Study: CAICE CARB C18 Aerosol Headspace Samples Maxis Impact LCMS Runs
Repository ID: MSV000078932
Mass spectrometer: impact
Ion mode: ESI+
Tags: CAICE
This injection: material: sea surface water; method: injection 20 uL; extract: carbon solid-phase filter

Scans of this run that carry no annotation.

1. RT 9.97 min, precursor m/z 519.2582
m/z & INTENSITY \\
104.989 & 144 \\
118.975 & 96 \\
138.997 & 117 \\
163.890 & 96 \\
184.991 & 129 \\
186.997 & 146 \\
188.008 & 94 \\
191.069 & 111 \\
213.023 & 129 \\
251.050 & 534 \\
251.144 & 177 \\
253.059 & 100 \\
269.008 & 94 \\
307.111 & 476 \\
330.205 & 100 \\
343.868 & 102 \\
363.178 & 1004 \\
364.174 & 290 \\
364.236 & 102 \\
365.987 & 98 \\
371.194 & 113 \\
379.167 & 94 \\
386.239 & 96 \\
397.767 & 104 \\
419.237 & 223 \\
420.245 & 134 \\
432.092 & 98 \\
452.312 & 96 \\
459.398 & 94 \\
469.046 & 102 \\
475.320 & 165 \\
493.769 & 104 \\
498.011 & 121 \\
517.376 & 196 \\
517.422 & 111 \\
519.263 & 10000 \\

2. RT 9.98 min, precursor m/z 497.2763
m/z & INTENSITY \\
167.839 & 741 \\
172.987 & 858 \\
184.890 & 1150 \\
185.893 & 1014 \\
194.998 & 663 \\
195.128 & 838 \\
204.007 & 1053 \\
212.121 & 721 \\
213.038 & 702 \\
252.046 & 818 \\
259.963 & 936 \\
264.895 & 780 \\
283.192 & 760 \\
308.112 & 818 \\
308.122 & 838 \\
309.115 & 1813 \\
318.243 & 838 \\
329.242 & 682 \\
330.237 & 682 \\
365.173 & 897 \\
403.174 & 975 \\
407.097 & 682 \\
414.322 & 702 \\
415.294 & 955 \\
441.116 & 741 \\
441.217 & 1715 \\
441.264 & 1541 \\
441.538 & 682 \\
442.218 & 2241 \\
442.311 & 799 \\
443.207 & 897 \\
453.362 & 741 \\
455.409 & 1092 \\
457.326 & 1404 \\
494.277 & 1053 \\
497.277 & 10000 \\

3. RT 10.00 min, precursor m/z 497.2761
m/z & INTENSITY \\
172.986 & 1026 \\
184.891 & 875 \\
186.997 & 664 \\
190.975 & 423 \\
200.247 & 352 \\
205.128 & 352 \\
235.047 & 463 \\
237.168 & 342 \\
251.057 & 413 \\
266.886 & 453 \\
301.136 & 392 \\
301.170 & 403 \\
309.107 & 342 \\
336.398 & 362 \\
356.129 & 332 \\
364.159 & 392 \\
365.166 & 413 \\
385.148 & 835 \\
404.485 & 403 \\
405.281 & 413 \\
413.263 & 1318 \\
414.209 & 463 \\
414.263 & 352 \\
415.254 & 443 \\
421.272 & 543 \\
439.418 & 352 \\
441.217 & 3330 \\
442.215 & 945 \\
443.225 & 543 \\
457.333 & 513 \\
471.288 & 352 \\
494.575 & 815 \\
495.560 & 342 \\
497.281 & 10000 \\

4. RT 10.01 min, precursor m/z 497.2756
m/z & INTENSITY \\
104.995 & 469 \\
162.917 & 469 \\
186.997 & 1190 \\
227.197 & 366 \\
235.053 & 394 \\
247.194 & 459 \\
252.057 & 431 \\
253.758 & 450 \\
254.986 & 375 \\
283.269 & 431 \\
284.265 & 338 \\
291.131 & 347 \\
298.358 & 356 \\
301.150 & 956 \\
310.143 & 375 \\
322.207 & 469 \\
329.760 & 356 \\
365.181 & 637 \\
385.158 & 628 \\
413.267 & 1547 \\
414.269 & 834 \\
415.276 & 487 \\
416.267 & 497 \\
416.710 & 394 \\
417.221 & 384 \\
419.784 & 469 \\
433.966 & 403 \\
441.221 & 2043 \\
441.697 & 403 \\
442.219 & 1677 \\
442.679 & 347 \\
443.228 & 459 \\
465.650 & 384 \\
483.248 & 394 \\
495.290 & 506 \\
497.279 & 10000 \\

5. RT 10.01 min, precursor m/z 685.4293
m/z & INTENSITY \\
502.512 & 323 \\
519.262 & 7510 \\
520.267 & 3335 \\
521.262 & 701 \\
552.333 & 664 \\
553.344 & 582 \\
609.398 & 327 \\
665.456 & 373 \\
683.262 & 323 \\
685.438 & 10000 \\

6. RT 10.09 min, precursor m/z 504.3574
m/z & INTENSITY \\
104.997 & 674 \\
105.999 & 701 \\
139.126 & 649 \\
144.069 & 635 \\
148.145 & 584 \\
162.863 & 558 \\
172.981 & 532 \\
177.128 & 714 \\
184.890 & 765 \\
194.082 & 701 \\
198.958 & 635 \\
204.789 & 701 \\
219.229 & 610 \\
235.055 & 1232 \\
236.059 & 1349 \\
237.922 & 532 \\
291.116 & 5825 \\
291.175 & 545 \\
292.122 & 1388 \\
294.004 & 558 \\
321.115 & 558 \\
323.163 & 558 \\
334.260 & 571 \\
347.182 & 10000 \\
348.185 & 3164 \\
349.196 & 908 \\
403.238 & 1777 \\
403.341 & 856 \\
404.244 & 1453 \\
423.217 & 584 \\
459.297 & 882 \\
461.315 & 662 \\
501.361 & 545 \\
501.412 & 662 \\
502.366 & 635 \\
502.399 & 545 \\

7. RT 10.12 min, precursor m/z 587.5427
m/z & INTENSITY \\
129.995 & 739 \\
133.083 & 1089 \\
137.102 & 914 \\
140.862 & 973 \\
169.099 & 798 \\
177.011 & 837 \\
182.893 & 1109 \\
184.890 & 1245 \\
186.997 & 1089 \\
243.854 & 817 \\
252.882 & 1012 \\
273.097 & 875 \\
283.307 & 992 \\
284.817 & 778 \\
284.854 & 895 \\
291.884 & 953 \\
309.177 & 759 \\
312.318 & 798 \\
339.047 & 759 \\
341.024 & 856 \\
343.776 & 759 \\
357.161 & 1382 \\
365.181 & 856 \\
421.162 & 1109 \\
424.745 & 798 \\
503.279 & 759 \\
512.758 & 739 \\
519.261 & 2179 \\
526.926 & 817 \\
531.482 & 837 \\
539.558 & 778 \\
542.856 & 817 \\
547.895 & 759 \\
553.438 & 778 \\
585.533 & 817 \\
587.549 & 10000 \\

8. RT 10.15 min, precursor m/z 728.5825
m/z & INTENSITY \\
89.057 & 556 \\
117.085 & 642 \\
131.069 & 479 \\
161.121 & 422 \\
171.132 & 451 \\
177.116 & 757 \\
199.236 & 460 \\
204.926 & 441 \\
221.144 & 776 \\
253.291 & 470 \\
265.164 & 479 \\
269.857 & 489 \\
270.007 & 460 \\
271.942 & 479 \\
285.294 & 432 \\
341.344 & 623 \\
341.386 & 432 \\
347.162 & 518 \\
369.037 & 527 \\
380.020 & 460 \\
426.078 & 432 \\
429.891 & 460 \\
459.285 & 633 \\
585.730 & 489 \\
588.684 & 432 \\
605.550 & 432 \\
638.175 & 489 \\
647.369 & 575 \\
685.332 & 422 \\
685.435 & 10000 \\
686.445 & 6519 \\
686.537 & 671 \\
687.442 & 1074 \\
711.561 & 1227 \\
725.519 & 527 \\
728.583 & 1064 \\

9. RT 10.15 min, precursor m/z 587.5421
m/z & INTENSITY \\
108.075 & 798 \\
172.086 & 856 \\
184.893 & 1464 \\
186.153 & 779 \\
263.241 & 684 \\
282.289 & 837 \\
282.807 & 627 \\
283.288 & 723 \\
284.283 & 817 \\
297.174 & 817 \\
298.911 & 856 \\
300.312 & 742 \\
301.318 & 894 \\
332.920 & 856 \\
343.234 & 703 \\
344.946 & 646 \\
357.161 & 798 \\
366.825 & 723 \\
372.195 & 684 \\
386.177 & 723 \\
405.021 & 798 \\
423.219 & 798 \\
424.249 & 627 \\
424.339 & 1046 \\
451.023 & 646 \\
503.364 & 665 \\
506.255 & 760 \\
519.266 & 2319 \\
519.302 & 989 \\
523.208 & 779 \\
539.535 & 723 \\
549.675 & 1083 \\
550.701 & 723 \\
585.417 & 627 \\
585.526 & 742 \\
587.550 & 10000 \\

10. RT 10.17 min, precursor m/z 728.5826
m/z & INTENSITY \\
117.092 & 792 \\
133.085 & 1042 \\
141.162 & 403 \\
177.110 & 578 \\
253.298 & 457 \\
425.091 & 457 \\
505.789 & 449 \\
646.490 & 419 \\
667.566 & 502 \\
685.437 & 7939 \\
685.562 & 434 \\
686.439 & 10000 \\
686.879 & 411 \\
687.435 & 1750 \\
688.451 & 525 \\
694.833 & 472 \\
725.390 & 540 \\
726.368 & 479 \\

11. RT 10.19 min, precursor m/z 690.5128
m/z & INTENSITY \\
108.087 & 1547 \\
111.112 & 1283 \\
184.886 & 1480 \\
191.195 & 2105 \\
201.039 & 1250 \\
226.882 & 1316 \\
254.294 & 1217 \\
257.245 & 1447 \\
269.080 & 1480 \\
297.023 & 1250 \\
328.227 & 1349 \\
343.135 & 1414 \\
346.776 & 1217 \\
355.079 & 1480 \\
362.957 & 1349 \\
387.166 & 1480 \\
446.999 & 1447 \\
495.261 & 1250 \\
495.292 & 1480 \\
505.360 & 1645 \\
505.498 & 1382 \\
550.014 & 1349 \\
551.335 & 2829 \\
571.975 & 1250 \\
601.119 & 1480 \\
607.384 & 2105 \\
628.527 & 1316 \\
649.441 & 1613 \\
663.469 & 1876 \\
664.564 & 1513 \\
686.430 & 2205 \\
687.447 & 5857 \\
688.312 & 1382 \\
688.386 & 1480 \\
688.447 & 3357 \\
690.523 & 10000 \\

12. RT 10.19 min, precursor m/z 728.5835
m/z & INTENSITY \\
133.087 & 542 \\
222.148 & 471 \\
253.280 & 782 \\
297.311 & 427 \\
328.011 & 427 \\
386.364 & 427 \\
504.739 & 444 \\
645.496 & 587 \\
646.500 & 409 \\
684.868 & 462 \\
685.437 & 10000 \\
685.570 & 418 \\
686.438 & 6890 \\
687.444 & 2267 \\
688.449 & 800 \\
725.369 & 418 \\

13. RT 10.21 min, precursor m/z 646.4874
m/z & INTENSITY \\
147.138 & 1035 \\
184.891 & 1104 \\
199.179 & 919 \\
221.138 & 942 \\
255.230 & 1173 \\
271.159 & 1310 \\
302.871 & 804 \\
307.233 & 804 \\
314.882 & 988 \\
325.858 & 896 \\
331.883 & 919 \\
347.184 & 1080 \\
369.927 & 1104 \\
386.798 & 896 \\
407.105 & 1057 \\
439.326 & 851 \\
458.222 & 942 \\
460.277 & 896 \\
460.998 & 896 \\
474.155 & 804 \\
480.872 & 873 \\
505.481 & 1195 \\
515.960 & 873 \\
532.812 & 1080 \\
561.387 & 851 \\
561.523 & 988 \\
563.392 & 1241 \\
563.570 & 919 \\
565.414 & 1746 \\
579.407 & 1333 \\
599.502 & 942 \\
627.500 & 965 \\
642.311 & 1080 \\
642.483 & 919 \\
644.608 & 942 \\
646.492 & 10000 \\

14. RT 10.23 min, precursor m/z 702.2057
m/z & INTENSITY \\
147.067 & 738 \\
149.046 & 1405 \\
167.055 & 593 \\
207.034 & 1310 \\
223.065 & 4717 \\
224.066 & 1339 \\
225.046 & 1935 \\
267.001 & 2959 \\
268.003 & 1086 \\
268.986 & 622 \\
281.053 & 3892 \\
282.053 & 1218 \\
283.050 & 713 \\
285.012 & 2620 \\
286.012 & 1343 \\
297.082 & 916 \\
298.087 & 617 \\
299.064 & 3726 \\
300.067 & 584 \\
341.021 & 3821 \\
342.015 & 1339 \\
343.018 & 837 \\
355.072 & 10000 \\
356.071 & 4087 \\
357.071 & 1326 \\
358.070 & 721 \\
359.030 & 3596 \\
360.031 & 1169 \\
361.023 & 468 \\
371.102 & 2578 \\
372.101 & 1260 \\
373.098 & 970 \\
429.090 & 3191 \\
430.096 & 817 \\
431.093 & 613 \\
445.126 & 966 \\

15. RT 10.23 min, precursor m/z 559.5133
m/z & INTENSITY \\
125.023 & 630 \\
133.083 & 641 \\
142.940 & 484 \\
177.120 & 866 \\
184.888 & 810 \\
192.975 & 698 \\
251.940 & 428 \\
254.075 & 461 \\
264.274 & 518 \\
269.002 & 484 \\
282.286 & 405 \\
311.135 & 472 \\
372.179 & 450 \\
391.183 & 450 \\
395.201 & 540 \\
401.164 & 495 \\
404.205 & 518 \\
408.136 & 439 \\
411.086 & 450 \\
414.189 & 472 \\
420.485 & 450 \\
480.885 & 484 \\
519.260 & 787 \\
520.251 & 405 \\
553.180 & 461 \\
555.250 & 529 \\
557.439 & 10000 \\
557.553 & 439 \\
559.517 & 9404 \\

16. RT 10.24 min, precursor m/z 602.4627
m/z & INTENSITY \\
129.995 & 840 \\
145.109 & 873 \\
169.192 & 663 \\
177.107 & 824 \\
184.891 & 598 \\
185.904 & 695 \\
186.993 & 792 \\
228.070 & 663 \\
246.950 & 614 \\
268.989 & 905 \\
277.154 & 744 \\
301.222 & 711 \\
302.255 & 630 \\
353.874 & 582 \\
354.076 & 646 \\
355.994 & 808 \\
357.148 & 679 \\
382.909 & 727 \\
407.699 & 744 \\
413.909 & 663 \\
437.316 & 695 \\
493.058 & 792 \\
499.197 & 663 \\
501.483 & 808 \\
509.315 & 856 \\
519.262 & 10000 \\
519.870 & 792 \\
520.263 & 3265 \\
521.265 & 792 \\
522.265 & 775 \\
526.921 & 840 \\
599.492 & 1131 \\
599.527 & 1082 \\
600.428 & 630 \\
600.544 & 759 \\
602.468 & 7319 \\

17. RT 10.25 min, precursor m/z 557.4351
m/z & INTENSITY \\
108.100 & 295 \\
133.085 & 313 \\
134.087 & 252 \\
177.116 & 583 \\
184.888 & 289 \\
224.069 & 289 \\
231.104 & 276 \\
255.247 & 320 \\
263.893 & 246 \\
269.259 & 307 \\
283.148 & 264 \\
284.173 & 289 \\
294.008 & 289 \\
304.921 & 344 \\
306.912 & 307 \\
322.913 & 246 \\
347.287 & 252 \\
361.848 & 246 \\
363.014 & 264 \\
373.101 & 252 \\
384.845 & 276 \\
398.115 & 246 \\
415.067 & 252 \\
419.849 & 270 \\
451.378 & 270 \\
453.302 & 326 \\
455.048 & 258 \\
473.339 & 412 \\
497.252 & 393 \\
504.171 & 270 \\
506.187 & 258 \\
510.491 & 295 \\
513.983 & 270 \\
519.261 & 700 \\
555.438 & 448 \\
557.441 & 10000 \\

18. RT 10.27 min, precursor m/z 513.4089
m/z & INTENSITY \\
104.995 & 267 \\
124.939 & 190 \\
133.083 & 272 \\
161.019 & 262 \\
167.906 & 185 \\
182.971 & 257 \\
184.885 & 380 \\
185.893 & 236 \\
187.000 & 657 \\
202.907 & 195 \\
211.996 & 195 \\
224.892 & 195 \\
257.252 & 288 \\
262.870 & 180 \\
266.898 & 493 \\
291.114 & 272 \\
293.988 & 185 \\
304.354 & 205 \\
327.202 & 175 \\
347.310 & 175 \\
349.987 & 190 \\
350.314 & 205 \\
350.888 & 226 \\
351.014 & 185 \\
351.835 & 185 \\
361.331 & 241 \\
368.346 & 200 \\
371.283 & 241 \\
397.882 & 303 \\
412.148 & 247 \\
443.270 & 200 \\
455.392 & 180 \\
467.828 & 195 \\
511.354 & 262 \\
511.418 & 231 \\
513.414 & 10000 \\

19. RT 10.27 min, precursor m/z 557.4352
m/z & INTENSITY \\
104.988 & 768 \\
133.086 & 612 \\
174.124 & 754 \\
185.890 & 640 \\
201.050 & 626 \\
211.997 & 555 \\
225.053 & 598 \\
230.222 & 540 \\
235.066 & 540 \\
235.215 & 768 \\
250.003 & 540 \\
250.891 & 540 \\
253.265 & 569 \\
266.896 & 626 \\
266.998 & 797 \\
280.941 & 626 \\
282.109 & 598 \\
282.296 & 683 \\
299.059 & 668 \\
309.146 & 981 \\
313.127 & 896 \\
322.914 & 953 \\
330.848 & 598 \\
356.062 & 782 \\
357.076 & 797 \\
357.158 & 654 \\
359.025 & 526 \\
360.843 & 697 \\
372.187 & 540 \\
378.966 & 726 \\
394.843 & 583 \\
396.071 & 626 \\
473.363 & 668 \\
477.404 & 697 \\
478.859 & 811 \\
557.438 & 10000 \\

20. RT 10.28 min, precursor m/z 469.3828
m/z & INTENSITY \\
100.119 & 4105 \\
138.995 & 6211 \\
171.174 & 5051 \\
171.898 & 3579 \\
172.138 & 4211 \\
178.106 & 4314 \\
179.118 & 5789 \\
179.990 & 4949 \\
184.886 & 8628 \\
222.973 & 4633 \\
283.182 & 3999 \\
294.220 & 3896 \\
301.095 & 3579 \\
310.167 & 4105 \\
312.107 & 4314 \\
314.801 & 5367 \\
315.157 & 4949 \\
322.696 & 3789 \\
337.098 & 4949 \\
355.091 & 3896 \\
376.404 & 3896 \\
381.242 & 4211 \\
385.044 & 4105 \\
385.172 & 10000 \\
386.181 & 4949 \\
387.178 & 3999 \\
409.146 & 3999 \\
412.907 & 4633 \\
435.807 & 4105 \\
439.339 & 4211 \\
446.827 & 3789 \\
466.217 & 4842 \\
466.346 & 4314 \\
466.539 & 4633 \\
467.316 & 3474 \\
467.370 & 3789 \\

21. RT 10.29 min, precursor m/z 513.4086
m/z & INTENSITY \\
104.994 & 678 \\
123.110 & 548 \\
145.989 & 620 \\
148.923 & 707 \\
151.972 & 649 \\
162.914 & 592 \\
177.107 & 707 \\
184.892 & 2092 \\
185.893 & 476 \\
186.999 & 2006 \\
187.995 & 548 \\
266.883 & 462 \\
267.898 & 620 \\
269.001 & 793 \\
289.072 & 563 \\
289.122 & 491 \\
291.895 & 765 \\
301.126 & 505 \\
323.161 & 750 \\
341.226 & 476 \\
344.215 & 462 \\
346.775 & 1010 \\
360.655 & 606 \\
371.168 & 476 \\
372.184 & 765 \\
373.216 & 519 \\
391.286 & 548 \\
425.233 & 476 \\
435.239 & 620 \\
499.291 & 606 \\
499.331 & 476 \\
499.362 & 519 \\
510.339 & 462 \\
510.856 & 1428 \\
511.403 & 592 \\
513.415 & 10000 \\

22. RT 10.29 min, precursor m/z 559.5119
m/z & INTENSITY \\
120.012 & 792 \\
122.073 & 648 \\
147.080 & 756 \\
162.899 & 612 \\
175.120 & 935 \\
177.115 & 828 \\
184.889 & 594 \\
186.990 & 935 \\
226.215 & 917 \\
252.117 & 737 \\
257.265 & 845 \\
272.930 & 737 \\
282.884 & 629 \\
301.260 & 648 \\
329.782 & 773 \\
347.825 & 612 \\
357.869 & 701 \\
361.853 & 1079 \\
371.168 & 1007 \\
381.071 & 989 \\
476.297 & 612 \\
481.292 & 828 \\
490.430 & 845 \\
519.256 & 612 \\
520.243 & 665 \\
530.521 & 792 \\
535.276 & 720 \\
553.444 & 863 \\
557.244 & 665 \\
557.324 & 756 \\
557.371 & 612 \\
557.441 & 4873 \\
559.518 & 10000 \\

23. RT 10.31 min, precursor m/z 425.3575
m/z & INTENSITY \\
107.967 & 1333 \\
123.074 & 889 \\
151.962 & 728 \\
160.121 & 444 \\
184.883 & 646 \\
184.932 & 566 \\
211.094 & 768 \\
216.128 & 970 \\
236.990 & 748 \\
237.101 & 667 \\
244.951 & 808 \\
259.127 & 505 \\
265.183 & 1152 \\
284.264 & 626 \\
284.814 & 485 \\
298.213 & 1192 \\
303.158 & 768 \\
323.139 & 828 \\
332.909 & 525 \\
339.249 & 808 \\
341.149 & 606 \\
341.262 & 586 \\
341.299 & 788 \\
341.336 & 465 \\
343.122 & 485 \\
346.743 & 626 \\
346.895 & 545 \\
361.168 & 646 \\
371.654 & 808 \\
377.172 & 667 \\
385.169 & 1373 \\
422.306 & 1030 \\
423.177 & 788 \\
423.212 & 687 \\
423.352 & 606 \\
425.364 & 10000 \\

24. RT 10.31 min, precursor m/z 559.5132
m/z & INTENSITY \\
104.990 & 829 \\
129.983 & 1182 \\
130.008 & 652 \\
134.089 & 811 \\
170.968 & 723 \\
184.898 & 793 \\
213.226 & 864 \\
257.111 & 776 \\
279.094 & 900 \\
280.981 & 617 \\
281.291 & 811 \\
282.278 & 617 \\
291.886 & 741 \\
313.873 & 759 \\
317.169 & 706 \\
346.195 & 600 \\
350.962 & 600 \\
356.978 & 741 \\
367.022 & 635 \\
372.157 & 635 \\
378.296 & 652 \\
389.262 & 847 \\
393.306 & 900 \\
395.232 & 688 \\
396.194 & 600 \\
451.175 & 759 \\
460.281 & 706 \\
462.331 & 847 \\
519.248 & 1641 \\
520.274 & 635 \\
526.337 & 829 \\
539.359 & 617 \\
543.436 & 793 \\
557.439 & 3933 \\
557.567 & 917 \\
559.518 & 10000 \\

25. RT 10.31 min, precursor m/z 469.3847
m/z & INTENSITY \\
51.921 & 1185 \\
133.080 & 964 \\
151.123 & 1240 \\
182.993 & 799 \\
184.890 & 2866 \\
187.142 & 1074 \\
230.285 & 551 \\
241.147 & 771 \\
249.167 & 1405 \\
257.248 & 744 \\
267.884 & 937 \\
269.077 & 964 \\
270.841 & 1515 \\
284.817 & 992 \\
289.897 & 744 \\
300.974 & 1543 \\
303.158 & 1460 \\
326.860 & 771 \\
347.176 & 771 \\
347.788 & 826 \\
355.229 & 1212 \\
371.144 & 1157 \\
380.419 & 771 \\
386.190 & 799 \\
387.174 & 1488 \\
388.129 & 771 \\
388.227 & 771 \\
391.238 & 661 \\
415.282 & 744 \\
423.021 & 1543 \\
467.385 & 661 \\
469.391 & 10000 \\

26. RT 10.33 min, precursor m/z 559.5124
m/z & INTENSITY \\
104.994 & 1476 \\
129.986 & 1235 \\
142.939 & 964 \\
144.989 & 1084 \\
170.210 & 1174 \\
184.886 & 3041 \\
184.989 & 1355 \\
186.047 & 1717 \\
203.153 & 1174 \\
211.997 & 1596 \\
231.104 & 1265 \\
235.203 & 1265 \\
239.990 & 1174 \\
266.990 & 964 \\
269.246 & 1114 \\
279.287 & 1777 \\
280.274 & 1355 \\
294.977 & 964 \\
308.293 & 1024 \\
315.157 & 1717 \\
331.894 & 1326 \\
331.974 & 1746 \\
340.194 & 994 \\
346.795 & 1205 \\
376.905 & 1326 \\
399.205 & 1626 \\
435.226 & 1054 \\
445.449 & 1295 \\
480.001 & 1084 \\
480.323 & 964 \\
481.247 & 1114 \\
493.747 & 1295 \\
501.371 & 994 \\
516.303 & 1205 \\
539.405 & 1114 \\
557.438 & 10000 \\

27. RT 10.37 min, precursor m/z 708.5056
m/z & INTENSITY \\
129.056 & 462 \\
227.206 & 637 \\
292.840 & 427 \\
308.129 & 445 \\
312.853 & 410 \\
334.886 & 436 \\
391.868 & 436 \\
392.361 & 418 \\
439.206 & 2424 \\
439.335 & 698 \\
440.152 & 497 \\
440.202 & 506 \\
493.288 & 471 \\
495.179 & 732 \\
495.267 & 10000 \\
496.272 & 3313 \\
497.274 & 985 \\
547.453 & 418 \\
550.150 & 471 \\
551.226 & 506 \\
551.269 & 445 \\
551.329 & 6895 \\
551.413 & 515 \\
552.336 & 4229 \\
552.414 & 680 \\
553.336 & 698 \\
604.718 & 497 \\
607.393 & 9023 \\
608.396 & 3523 \\
609.399 & 785 \\
663.452 & 8501 \\
664.453 & 2311 \\
665.464 & 2302 \\
668.204 & 410 \\
705.372 & 523 \\
708.509 & 776 \\

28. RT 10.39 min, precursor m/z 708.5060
m/z & INTENSITY \\
269.005 & 470 \\
337.858 & 404 \\
383.141 & 514 \\
439.210 & 1757 \\
440.198 & 529 \\
495.268 & 10000 \\
496.271 & 2998 \\
551.329 & 9009 \\
552.333 & 3916 \\
553.339 & 1337 \\
607.392 & 8906 \\
607.494 & 448 \\
608.394 & 3638 \\
609.399 & 1484 \\
663.457 & 7441 \\
664.456 & 3989 \\
665.461 & 411 \\
695.719 & 404 \\
705.502 & 463 \\

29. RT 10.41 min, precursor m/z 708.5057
m/z & INTENSITY \\
162.904 & 463 \\
163.120 & 488 \\
215.766 & 438 \\
310.935 & 438 \\
384.159 & 547 \\
419.056 & 606 \\
439.207 & 2651 \\
440.207 & 884 \\
493.368 & 404 \\
495.267 & 10000 \\
496.266 & 2441 \\
497.271 & 673 \\
539.148 & 454 \\
551.266 & 623 \\
551.329 & 9580 \\
552.247 & 413 \\
552.333 & 4302 \\
553.334 & 623 \\
607.393 & 9873 \\
608.397 & 3611 \\
608.475 & 463 \\
609.397 & 1666 \\
663.456 & 6885 \\
664.460 & 4512 \\
665.456 & 1650 \\
666.457 & 463 \\
706.419 & 463 \\
706.799 & 421 \\
708.503 & 555 \\

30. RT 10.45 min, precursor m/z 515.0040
m/z & INTENSITY \\
82.043 & 1152 \\
95.003 & 970 \\
104.994 & 8184 \\
128.956 & 930 \\
176.943 & 1333 \\
177.128 & 930 \\
182.896 & 930 \\
184.890 & 4929 \\
185.892 & 1050 \\
186.995 & 10000 \\
187.096 & 950 \\
188.942 & 869 \\
189.054 & 2000 \\
189.142 & 1050 \\
200.045 & 930 \\
202.907 & 990 \\
224.820 & 1091 \\
224.879 & 889 \\
266.897 & 1940 \\
266.933 & 1172 \\
266.991 & 930 \\
267.894 & 990 \\
269.001 & 6768 \\
270.004 & 1273 \\
273.138 & 1132 \\
293.126 & 1091 \\
312.986 & 950 \\
319.877 & 970 \\
346.793 & 990 \\
349.072 & 869 \\
349.184 & 869 \\
399.303 & 869 \\
430.349 & 909 \\
467.519 & 889 \\
513.416 & 1293 \\
513.488 & 1656 \\

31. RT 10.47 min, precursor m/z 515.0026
m/z & INTENSITY \\
83.106 & 542 \\
104.992 & 5596 \\
106.006 & 496 \\
114.132 & 508 \\
129.989 & 542 \\
136.064 & 565 \\
156.992 & 450 \\
164.929 & 738 \\
175.070 & 681 \\
184.891 & 3875 \\
184.983 & 484 \\
185.889 & 911 \\
186.895 & 519 \\
186.999 & 10000 \\
188.004 & 704 \\
205.009 & 484 \\
226.889 & 773 \\
266.904 & 1072 \\
266.955 & 565 \\
266.985 & 531 \\
269.001 & 5596 \\
270.003 & 1338 \\
271.976 & 473 \\
293.994 & 496 \\
319.085 & 496 \\
346.798 & 484 \\
348.907 & 508 \\
349.096 & 508 \\
373.053 & 461 \\
392.259 & 496 \\
395.044 & 634 \\
429.337 & 600 \\
433.293 & 542 \\
461.333 & 461 \\
473.308 & 484 \\
513.412 & 1603 \\

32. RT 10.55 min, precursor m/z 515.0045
m/z & INTENSITY \\
104.993 & 5596 \\
184.893 & 1140 \\
187.000 & 10000 \\
188.004 & 503 \\
269.004 & 5156 \\
270.008 & 732 \\

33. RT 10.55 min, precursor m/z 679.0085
m/z & INTENSITY \\
104.994 & 956 \\
187.000 & 4290 \\
266.900 & 591 \\
269.004 & 10000 \\
270.009 & 854 \\
348.904 & 551 \\
351.009 & 581 \\
433.014 & 1046 \\
495.275 & 1896 \\
496.270 & 432 \\
551.333 & 2167 \\
552.342 & 1000 \\
607.399 & 1591 \\
608.408 & 745 \\
663.463 & 1035 \\
664.468 & 546 \\

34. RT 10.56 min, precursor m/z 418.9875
m/z & INTENSITY \\
90.973 & 769 \\
104.994 & 10000 \\
106.002 & 957 \\
118.896 & 649 \\
155.914 & 444 \\
172.983 & 2273 \\
173.987 & 752 \\
175.019 & 735 \\
184.898 & 735 \\
185.901 & 701 \\
186.999 & 9180 \\
187.997 & 752 \\
189.013 & 854 \\
220.843 & 854 \\
254.991 & 872 \\
256.041 & 889 \\
259.134 & 667 \\
266.899 & 872 \\
269.006 & 1726 \\
322.858 & 496 \\
337.005 & 957 \\
349.196 & 872 \\
350.218 & 564 \\
352.223 & 461 \\
403.008 & 889 \\
417.254 & 872 \\

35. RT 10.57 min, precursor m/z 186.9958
m/z & INTENSITY \\
50.042 & 822 \\
54.915 & 822 \\
104.993 & 10000 \\
105.996 & 690 \\
115.059 & 734 \\
117.068 & 646 \\
128.058 & 485 \\
129.075 & 573 \\
159.095 & 764 \\
160.115 & 661 \\
170.098 & 1057 \\
171.112 & 749 \\
172.113 & 455 \\
173.113 & 441 \\
174.120 & 705 \\
184.118 & 778 \\

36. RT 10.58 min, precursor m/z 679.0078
m/z & INTENSITY \\
104.993 & 1174 \\
186.999 & 5005 \\
266.896 & 458 \\
269.003 & 10000 \\
270.007 & 717 \\
348.898 & 697 \\
351.006 & 407 \\
433.008 & 1197 \\
495.273 & 680 \\
551.336 & 647 \\
663.462 & 500 \\

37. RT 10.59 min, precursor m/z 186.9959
m/z & INTENSITY \\
48.075 & 862 \\
104.993 & 10000 \\
105.994 & 920 \\
144.176 & 421 \\
146.086 & 555 \\
152.068 & 690 \\
156.084 & 977 \\
158.090 & 709 \\
159.093 & 1226 \\
160.104 & 671 \\
170.083 & 824 \\
171.092 & 1073 \\
171.109 & 939 \\
173.118 & 709 \\
174.116 & 881 \\
175.114 & 1016 \\
184.111 & 709 \\

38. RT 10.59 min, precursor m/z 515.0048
m/z & INTENSITY \\
104.993 & 3926 \\
186.998 & 10000 \\
188.002 & 578 \\
269.002 & 4419 \\
270.004 & 493 \\

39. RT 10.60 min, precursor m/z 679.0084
m/z & INTENSITY \\
104.992 & 1081 \\
186.998 & 5312 \\
187.999 & 483 \\
269.001 & 10000 \\
270.007 & 928 \\
351.002 & 569 \\
433.008 & 1041 \\

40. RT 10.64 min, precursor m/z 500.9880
m/z & INTENSITY \\
104.992 & 5610 \\
172.978 & 1142 \\
186.997 & 10000 \\
188.003 & 1198 \\
254.986 & 2542 \\
269.001 & 3308 \\
270.005 & 618 \\
